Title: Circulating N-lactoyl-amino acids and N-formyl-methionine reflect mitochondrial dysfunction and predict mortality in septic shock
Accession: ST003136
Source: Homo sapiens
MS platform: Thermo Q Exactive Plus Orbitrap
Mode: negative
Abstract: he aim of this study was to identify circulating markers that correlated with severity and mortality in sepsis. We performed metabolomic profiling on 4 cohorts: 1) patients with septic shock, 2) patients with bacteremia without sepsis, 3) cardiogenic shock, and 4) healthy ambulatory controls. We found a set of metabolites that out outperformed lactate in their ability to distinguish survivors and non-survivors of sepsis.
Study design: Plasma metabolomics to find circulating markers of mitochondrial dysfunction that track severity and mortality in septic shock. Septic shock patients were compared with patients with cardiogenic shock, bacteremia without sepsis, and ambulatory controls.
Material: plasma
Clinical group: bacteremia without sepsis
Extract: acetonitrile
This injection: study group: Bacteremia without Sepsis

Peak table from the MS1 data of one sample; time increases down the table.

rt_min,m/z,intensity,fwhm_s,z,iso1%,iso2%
7.41,167.021,1.5e5,97,-,-,-
7.41,328.985,1.0e5,55,-,-,-
7.41,213.002,5.5e4,76,-,-,-
7.41,147.041,3.8e4,78,-,-,-
7.43,302.948,6.2e4,54,-,-,-
7.43,191.056,5.8e4,103,-,-,-
7.43,196.054,3.1e4,96,-,-,-
7.45,274.141,6.5e4,9,-,-,-
7.45,260.125,3.3e4,12,-,-,-
7.47,132.030,2.6e5,153,-,-,-
7.47,82.954,4.3e4,55,-,-,-
7.49,410.988,3.2e4,55,-,-,-
7.52,116.973,4.9e4,51,-,-,-
7.56,216.919,3.1e4,106,-,-,-
7.56,193.035,2.9e4,87,-,-,-
7.58,201.136,2.3e5,13,1,11,-
7.58,114.980,6.0e4,83,-,-,-
7.58,204.913,4.6e4,60,-,-,-
7.58,283.139,3.1e4,13,-,-,-
7.58,310.979,3.0e4,50,-,-,-
7.58,182.013,2.9e4,61,-,-,-
7.60,116.960,3.0e4,236,-,-,-
7.64,204.971,1.8e5,59,-,-,-
7.64,263.013,1.1e5,65,-,-,-
7.67,182.989,5.4e4,57,-,-,-
7.69,100.986,2.4e5,300,-,-,-
7.69,282.958,2.3e5,46,-,-,-
7.69,141.012,3.1e4,17,-,-,-
7.71,196.983,5.3e4,60,-,-,-
7.73,368.976,3.2e4,53,-,-,-
7.80,278.987,2.9e4,55,-,-,-
7.82,116.929,6.4e5,45,-,-,-
7.82,276.950,4.3e4,44,-,-,-
7.84,181.010,5.3e5,69,-,-,-
7.84,220.945,1.1e5,59,-,-,-
7.84,262.955,1.1e5,59,-,-,-
7.84,364.961,1.1e5,45,-,-,-
7.84,380.935,7.4e4,36,-,-,-
7.84,305.023,6.5e4,56,-,-,-
7.84,200.955,6.1e4,46,-,-,-
7.84,344.959,5.3e4,50,-,-,-
7.84,433.025,5.2e4,45,-,-,-
7.84,446.964,3.8e4,40,-,-,-
7.84,313.931,3.4e4,46,-,-,-
7.84,254.961,3.1e4,36,-,-,-
7.84,256.950,3.0e4,30,-,-,-
7.84,360.935,3.0e4,37,-,-,-
7.84,304.939,2.9e4,46,-,-,-
7.86,246.981,2.6e5,65,-,-,-
7.86,183.016,5.8e4,99,-,-,-
7.86,320.914,4.6e4,36,-,-,-
7.86,476.989,2.9e4,51,-,-,-
7.90,260.976,2.4e5,48,-,-,-
7.90,345.015,5.2e4,51,-,-,-
7.90,180.952,4.7e4,54,-,-,-
7.93,298.932,1.4e5,44,-,-,-
7.93,191.011,7.4e4,28,-,-,-
7.93,198.984,2.9e4,28,-,-,-
7.95,200.986,9.9e4,54,-,-,-
7.95,314.906,3.9e4,33,-,-,-
7.95,278.932,3.8e4,35,-,-,-
7.99,187.120,1.1e5,11,-,-,-
8.01,213.086,6.5e4,11,-,-,-
8.01,139.026,4.9e4,100,-,-,-
8.01,479.052,2.9e4,9,-,-,-
8.03,359.093,7.9e4,12,-,-,-
8.03,178.059,7.2e4,15,-,-,-
8.03,278.001,4.2e4,84,-,-,-
8.03,457.070,3.2e4,17,-,-,-
8.05,277.089,2.2e5,15,1,9,-
8.05,337.111,1.8e5,15,-,-,-
8.05,375.067,1.4e5,16,-,-,-
8.05,419.114,5.6e4,15,-,-,-
8.05,397.048,5.5e4,10,-,-,-
8.05,347.070,4.4e4,11,-,-,-
8.05,258.082,4.0e4,13,-,-,-
8.05,533.204,3.3e4,9,-,-,-
8.05,317.083,2.9e4,22,-,-,-
8.07,293.063,4.1e5,16,1,8,-
8.07,195.086,4.1e5,15,1,8,-
8.07,271.081,3.1e5,16,-,-,-
8.07,347.216,2.5e5,11,1,12,-
8.07,305.048,1.5e5,21,-,-,-
8.07,451.201,1.3e5,12,1,16,-
8.07,391.041,7.6e4,20,-,-,-
8.07,445.193,6.6e4,11,-,-,-
8.07,327.176,5.8e4,11,-,-,-
8.07,385.172,5.7e4,10,-,-,-
8.07,309.037,5.2e4,18,-,-,-
8.07,413.023,5.0e4,22,-,-,-
8.07,211.060,4.1e4,17,-,-,-
8.07,353.085,4.1e4,17,-,-,-
8.07,391.180,4.0e4,12,-,-,-
8.07,543.310,3.4e4,6,-,-,-
8.09,154.062,6.1e5,12,1,7,3
8.09,369.198,5.2e5,11,1,14,-
8.09,174.102,1.3e5,13,-,-,-
8.09,156.078,1.1e5,12,-,-,-
8.09,521.328,1.1e5,9,-,-,-
8.09,467.175,9.0e4,12,-,-,-
8.09,489.157,7.7e4,10,-,-,-
8.09,565.292,4.7e4,10,-,-,-
8.09,235.079,4.3e4,10,-,-,-
8.09,149.045,4.0e4,107,-,-,-
8.09,120.057,3.8e4,265,-,-,-
8.09,216.135,3.5e4,12,-,-,-
8.09,221.031,3.2e4,46,-,-,-
8.09,171.075,3.2e4,23,-,-,-
8.11,189.124,1.4e5,11,-,-,-
8.11,145.091,5.5e4,15,-,-,-
8.13,173.112,5.5e4,15,-,-,-
8.13,487.177,4.1e4,17,-,-,-
8.13,175.072,3.8e4,32,-,-,-
8.15,341.192,2.6e5,11,1,14,-
8.15,107.046,1.3e5,77,-,-,-
8.15,231.063,4.5e4,17,-,-,-
8.15,127.051,3.2e4,100,-,-,-
8.15,96.978,3.0e4,201,-,-,-
8.17,159.114,7.1e5,9,1,6,-
8.17,94.981,6.7e5,108,-,-,-
8.17,293.176,1.9e5,219,1,19,-
8.17,104.036,9.6e4,76,-,-,-
8.17,131.046,7.7e4,26,-,-,-
8.17,168.078,7.0e4,20,-,-,-
8.17,461.151,5.3e4,13,-,-,-
8.17,197.093,4.8e4,25,-,-,-
8.17,241.086,4.7e4,21,-,-,-
8.17,331.182,4.1e4,13,-,-,-
8.17,343.100,3.3e4,10,-,-,-
8.17,283.133,3.0e4,20,-,-,-
8.17,439.169,2.9e4,11,-,-,-
8.19,265.057,2.5e5,18,-,-,-
8.19,313.186,1.8e5,15,1,12,-
8.19,313.089,1.5e5,13,-,-,-
8.19,118.051,9.4e4,28,-,-,-
8.19,331.100,8.1e4,15,-,-,-
8.19,423.195,6.4e4,11,-,-,-
8.19,229.081,5.9e4,20,-,-,-
8.19,325.162,4.7e4,15,-,-,-
8.19,361.111,4.6e4,16,-,-,-
8.19,243.075,4.3e4,18,-,-,-
8.19,397.041,4.3e4,17,-,-,-
8.19,105.019,4.0e4,118,-,-,-
8.19,115.921,3.7e4,16,-,-,-
8.19,184.994,3.5e4,30,-,-,-
8.19,230.076,3.4e4,15,-,-,-
8.19,281.031,3.2e4,15,-,-,-
8.19,178.072,3.1e4,38,-,-,-
8.19,173.094,3.1e4,17,-,-,-
8.19,130.041,3.0e4,211,-,-,-
8.21,182.032,3.9e5,113,-,-,-
8.21,227.101,2.6e5,29,-,-,-
8.21,185.091,2.1e5,16,-,-,-
8.21,299.170,4.7e4,22,-,-,-
8.21,247.166,4.0e4,11,-,-,-
8.21,309.105,4.0e4,21,-,-,-
8.21,385.016,3.7e4,20,-,-,-
8.21,333.066,2.9e4,20,-,-,-
8.23,267.094,9.7e4,18,-,-,-
8.23,95.980,4.1e4,69,-,-,-
8.28,203.057,3.3e4,21,-,-,-
8.28,183.035,3.0e4,104,-,-,-
8.30,145.050,3.8e4,253,-,-,-
8.30,349.097,3.2e4,18,-,-,-
8.32,72.993,9.1e4,487,-,-,-
8.32,347.060,8.0e4,21,-,-,-
8.34,251.041,3.2e4,41,-,-,-
8.34,161.093,3.0e4,16,-,-,-
8.38,191.011,8.1e4,17,-,-,-
8.38,123.902,4.1e4,279,-,-,-
8.40,233.924,3.7e4,63,-,-,-
8.42,307.151,2.9e4,20,-,-,-
8.55,191.011,1.1e5,20,-,-,-
8.55,176.936,5.0e4,315,-,-,-
8.55,295.005,3.0e4,60,-,-,-
8.57,173.129,5.6e4,10,-,-,-
8.63,118.952,5.3e4,185,-,-,-
8.63,198.918,4.2e4,280,-,-,-
8.65,276.950,3.8e4,241,-,-,-
8.65,204.913,2.9e4,156,-,-,-
8.71,116.929,7.0e5,25,-,-,-
8.71,78.959,5.6e5,251,-,-,-
8.71,262.955,9.0e4,222,-,-,-
8.80,191.011,1.2e5,24,-,-,-
8.82,190.931,4.1e4,9,-,-,-
8.84,171.020,3.0e4,23,-,-,-
8.86,191.108,4.8e4,11,-,-,-
8.88,191.027,1.1e5,85,-,-,-
8.90,105.047,6.0e4,446,-,-,-
8.90,191.039,3.0e4,16,-,-,-
8.95,116.983,5.1e4,85,-,-,-
8.95,103.920,3.4e4,55,-,-,-
8.95,625.971,3.2e4,78,-,-,-
8.97,508.001,9.8e4,54,-,-,-
8.97,300.005,8.3e4,55,-,-,-
8.97,191.031,5.1e4,71,-,-,-
8.97,523.975,3.4e4,42,-,-,-
8.99,463.954,2.1e5,74,1,15,-
8.99,293.997,5.3e4,46,-,-,-
8.99,590.005,3.7e4,66,-,-,-
